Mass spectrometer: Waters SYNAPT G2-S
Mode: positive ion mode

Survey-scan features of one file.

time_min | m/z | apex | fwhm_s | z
11.85 | 689.2045 | 2.3e3 | 39 | -
11.85 | 786.3628 | 2.1e3 | 39 | -
11.85 | 823.4093 | 1.8e3 | 39 | -
11.91 | 320.9738 | 9.8e3 | 16 | -
11.91 | 225.0865 | 8.1e3 | 39 | -
11.91 | 274.0916 | 6.8e3 | 30 | -
11.91 | 291.1177 | 6.5e3 | 39 | -
11.91 | 168.0655 | 6.4e3 | 26 | -
11.91 | 262.1281 | 5.1e3 | 16 | -
11.91 | 453.1692 | 4.5e3 | 43 | -
11.91 | 276.1437 | 3.8e3 | 25 | -
11.91 | 793.3822 | 3.0e3 | 44 | -
11.91 | 784.3727 | 2.7e3 | 47 | -
11.91 | 780.3819 | 2.2e3 | 34 | -
11.91 | 828.3868 | 2.0e3 | 42 | -
11.91 | 774.3653 | 1.7e3 | 42 | -
11.97 | 216.0861 | 9.2e3 | 21 | -
11.97 | 825.4021 | 8.9e3 | 35 | -
11.97 | 684.1986 | 8.9e3 | 69 | -
11.97 | 208.0602 | 8.3e3 | 25 | -
11.97 | 234.0966 | 5.6e3 | 16 | -
11.97 | 801.3935 | 5.2e3 | 34 | -
11.97 | 158.9508 | 4.8e3 | 25 | -
11.97 | 185.0411 | 4.7e3 | 13 | -
11.97 | 333.0851 | 4.3e3 | 43 | -
11.97 | 317.1922 | 4.1e3 | 35 | -
11.97 | 794.3874 | 3.2e3 | 39 | -
11.97 | 190.0971 | 2.6e3 | 51 | -
11.97 | 208.1691 | 2.6e3 | 52 | -
11.97 | 797.3964 | 2.5e3 | 30 | -
11.97 | 232.1173 | 2.4e3 | 18 | -
11.97 | 767.3981 | 2.3e3 | 30 | -
12.06 | 365.2012 | 8.6e3 | 14 | -
12.06 | 258.1095 | 7.8e3 | 65 | -
12.06 | 240.2317 | 4.3e3 | 46 | -
12.06 | 829.3997 | 2.7e3 | 30 | -
12.06 | 802.3839 | 2.7e3 | 21 | -
12.12 | 206.1515 | 6.0e3 | 39 | -
12.12 | 156.0765 | 2.9e3 | 39 | -
12.12 | 186.1056 | 2.3e3 | 48 | -
12.12 | 773.3758 | 2.3e3 | 39 | -
12.12 | 761.2192 | 2.2e3 | 47 | -
12.20 | 690.3425 | 8.4e3 | 30 | -
12.20 | 685.1800 | 6.3e3 | 22 | -
12.20 | 846.4108 | 3.8e3 | 43 | -
12.20 | 137.0647 | 3.0e3 | 21 | -
12.20 | 805.3894 | 3.0e3 | 17 | -
12.20 | 175.1186 | 2.6e3 | 30 | -
12.20 | 238.1181 | 2.5e3 | 60 | -
12.20 | 815.4096 | 2.4e3 | 35 | -
12.20 | 300.1179 | 1.8e3 | 30 | -
12.20 | 834.4008 | 1.6e3 | 34 | -
12.26 | 642.2323 | 6.7e3 | 16 | -
12.26 | 635.7669 | 4.8e3 | 21 | -
12.26 | 748.3811 | 4.5e3 | 26 | -
12.26 | 116.0704 | 3.8e3 | 94 | -
12.26 | 686.1976 | 3.6e3 | 77 | -
12.26 | 467.1344 | 3.6e3 | 21 | -
12.26 | 822.3870 | 2.2e3 | 30 | -
12.26 | 318.1288 | 1.8e3 | 51 | -
12.35 | 471.1793 | 6.1e3 | 17 | -
12.35 | 817.2343 | 6.0e3 | 34 | -
12.35 | 584.1551 | 4.7e3 | 21 | -
12.35 | 133.0971 | 3.7e3 | 39 | -
12.35 | 374.2135 | 3.1e3 | 25 | -
12.35 | 189.1598 | 2.0e3 | 55 | -
12.41 | 798.1952 | 1.0e4 | 21 | -
12.41 | 129.1021 | 5.0e3 | 51 | -
12.41 | 845.4311 | 3.6e3 | 44 | -
12.47 | 306.0747 | 8.7e3 | 21 | -
12.47 | 251.1133 | 7.5e3 | 34 | -
12.47 | 388.1069 | 4.8e3 | 26 | -
12.47 | 310.1866 | 4.4e3 | 37 | -
12.56 | 303.1763 | 9.5e3 | 21 | -
12.56 | 273.1437 | 9.3e3 | 26 | -
12.56 | 291.1538 | 8.4e3 | 21 | -
12.56 | 468.1682 | 8.3e3 | 13 | -
12.56 | 309.1644 | 6.5e3 | 14 | -
12.56 | 225.1231 | 6.4e3 | 14 | -
12.56 | 565.1352 | 5.5e3 | 18 | -
12.62 | 144.0655 | 1.1e4 | 18 | -
12.62 | 102.0548 | 1.0e4 | 14 | -
12.62 | 210.0881 | 1.0e4 | 12 | -
12.62 | 112.1121 | 6.5e3 | 30 | -
12.62 | 114.0548 | 4.6e3 | 22 | -
12.62 | 610.1812 | 3.1e3 | 229 | 1
12.62 | 146.0811 | 2.4e3 | 56 | -
12.70 | 601.3314 | 6.2e3 | 74 | 1
12.70 | 692.3665 | 2.3e3 | 51 | -
12.70 | 802.4018 | 2.3e3 | 17 | -
12.70 | 842.4063 | 2.3e3 | 42 | 1
12.76 | 335.1338 | 7.6e3 | 16 | -
12.76 | 147.1124 | 5.1e3 | 30 | -
12.76 | 834.2339 | 3.5e3 | 55 | -
12.76 | 849.4286 | 3.3e3 | 21 | -
12.76 | 244.1649 | 3.2e3 | 37 | -
12.76 | 827.9237 | 2.7e3 | 64 | 3
12.85 | 134.0600 | 4.8e3 | 12 | -
12.91 | 787.2323 | 7.0e3 | 21 | -
12.91 | 771.2622 | 5.9e3 | 21 | -
12.91 | 827.7494 | 3.2e3 | 46 | 3
12.91 | 844.4413 | 2.5e3 | 39 | -
12.91 | 848.2394 | 2.4e3 | 39 | -
12.97 | 812.3857 | 7.0e3 | 39 | -
12.97 | 833.2363 | 6.5e3 | 51 | -
12.97 | 198.0888 | 6.3e3 | 17 | -
13.05 | 832.0005 | 2.5e3 | 30 | -
13.12 | 783.3785 | 4.2e3 | 37 | -
13.12 | 814.4031 | 3.3e3 | 30 | -
13.20 | 812.4102 | 1.0e4 | 30 | -
13.20 | 832.2263 | 5.1e3 | 35 | -
13.20 | 837.4177 | 4.4e3 | 17 | -
13.20 | 263.1594 | 2.9e3 | 21 | -
13.20 | 847.4155 | 2.8e3 | 55 | -
13.20 | 211.1069 | 2.6e3 | 42 | -
13.34 | 328.6941 | 7.9e3 | 16 | -
13.34 | 102.0550 | 3.1e3 | 26 | -
13.41 | 759.3698 | 1.0e4 | 21 | -
13.41 | 846.3714 | 2.8e3 | 56 | -
13.47 | 828.8032 | 3.2e3 | 60 | -
13.47 | 832.0986 | 2.5e3 | 35 | -
13.55 | 848.2538 | 3.8e3 | 30 | -
13.61 | 783.3675 | 5.0e3 | 21 | -
13.61 | 845.9585 | 4.3e3 | 34 | -
13.61 | 801.2876 | 4.3e3 | 22 | -
13.61 | 836.3913 | 4.1e3 | 42 | -
13.61 | 846.0696 | 3.8e3 | 30 | -
13.70 | 730.2333 | 9.0e3 | 12 | -
13.70 | 807.3900 | 6.8e3 | 55 | -
13.70 | 841.4057 | 6.8e3 | 47 | 2
13.70 | 803.7567 | 5.7e3 | 30 | -
13.70 | 841.4494 | 5.6e3 | 60 | -
13.70 | 801.7096 | 5.1e3 | 42 | -
13.70 | 832.2420 | 4.8e3 | 73 | -
13.70 | 841.5473 | 4.7e3 | 21 | -
13.70 | 832.3923 | 4.2e3 | 60 | 2
13.70 | 834.8501 | 4.2e3 | 42 | -
13.70 | 770.6410 | 4.2e3 | 47 | -
13.70 | 801.3878 | 4.1e3 | 51 | -
13.70 | 847.6573 | 4.1e3 | 46 | -
13.70 | 766.6330 | 4.0e3 | 30 | 2
13.70 | 832.1507 | 3.9e3 | 72 | 2
13.70 | 783.6192 | 3.8e3 | 21 | -
13.70 | 821.2427 | 3.7e3 | 21 | -
13.70 | 756.1347 | 3.6e3 | 26 | -
13.70 | 767.3668 | 3.0e3 | 42 | -
13.76 | 807.1937 | 1.0e4 | 17 | -
13.76 | 847.4045 | 9.3e3 | 17 | -
13.76 | 842.0571 | 8.9e3 | 25 | -
13.76 | 847.4461 | 7.5e3 | 12 | -
13.76 | 842.2544 | 7.4e3 | 39 | -
13.76 | 806.4329 | 6.5e3 | 35 | 1
13.76 | 842.7965 | 6.1e3 | 38 | -
13.76 | 806.3928 | 6.0e3 | 17 | -
13.76 | 792.0763 | 5.9e3 | 38 | -
13.76 | 847.8550 | 5.6e3 | 60 | -
13.76 | 845.4171 | 5.3e3 | 65 | -
13.76 | 847.3017 | 4.9e3 | 34 | -
13.76 | 843.4025 | 4.8e3 | 25 | -
13.76 | 755.9986 | 4.7e3 | 25 | -
13.76 | 843.6077 | 4.2e3 | 26 | -
13.76 | 766.8758 | 4.1e3 | 43 | -
13.76 | 838.5018 | 3.5e3 | 25 | -
13.84 | 239.1133 | 1.1e4 | 38 | -
13.84 | 763.5053 | 9.6e3 | 30 | -
13.84 | 298.1866 | 8.7e3 | 21 | -
13.84 | 839.1501 | 8.3e3 | 38 | -
13.84 | 847.5644 | 7.0e3 | 34 | -
13.84 | 833.2492 | 6.6e3 | 56 | 1
13.84 | 785.3924 | 6.5e3 | 25 | 1
13.84 | 703.1663 | 6.3e3 | 21 | -
13.84 | 838.3991 | 5.6e3 | 35 | -
13.84 | 841.6501 | 5.5e3 | 43 | -
13.84 | 805.8021 | 4.7e3 | 21 | -
13.84 | 291.1540 | 3.9e3 | 21 | -
13.84 | 309.1647 | 3.8e3 | 30 | -
13.84 | 814.1412 | 3.7e3 | 42 | -
13.84 | 763.5430 | 3.5e3 | 77 | -
13.91 | 785.7924 | 9.1e3 | 30 | -
13.91 | 763.1506 | 8.9e3 | 21 | -
13.91 | 730.2223 | 8.5e3 | 17 | -
13.91 | 699.6670 | 7.0e3 | 21 | -
13.91 | 840.6098 | 4.9e3 | 25 | 2
13.91 | 839.8384 | 4.2e3 | 39 | -
13.91 | 767.0059 | 4.1e3 | 34 | -
13.91 | 841.2022 | 3.4e3 | 39 | -
13.97 | 770.3757 | 8.7e3 | 42 | -
13.97 | 770.4649 | 8.5e3 | 38 | -
13.97 | 809.1418 | 4.3e3 | 43 | -
13.97 | 770.4116 | 4.2e3 | 47 | -
14.05 | 835.0941 | 7.2e3 | 22 | -
14.05 | 841.0958 | 4.2e3 | 25 | 2
14.05 | 792.4110 | 4.1e3 | 106 | -
14.11 | 837.3105 | 4.6e3 | 42 | -
14.11 | 839.2451 | 4.1e3 | 33 | -
14.11 | 765.1307 | 3.5e3 | 60 | -
14.11 | 811.9003 | 3.1e3 | 30 | -
14.19 | 803.8072 | 6.6e3 | 22 | -
14.19 | 762.1278 | 5.6e3 | 17 | -
14.19 | 763.4019 | 4.4e3 | 68 | -
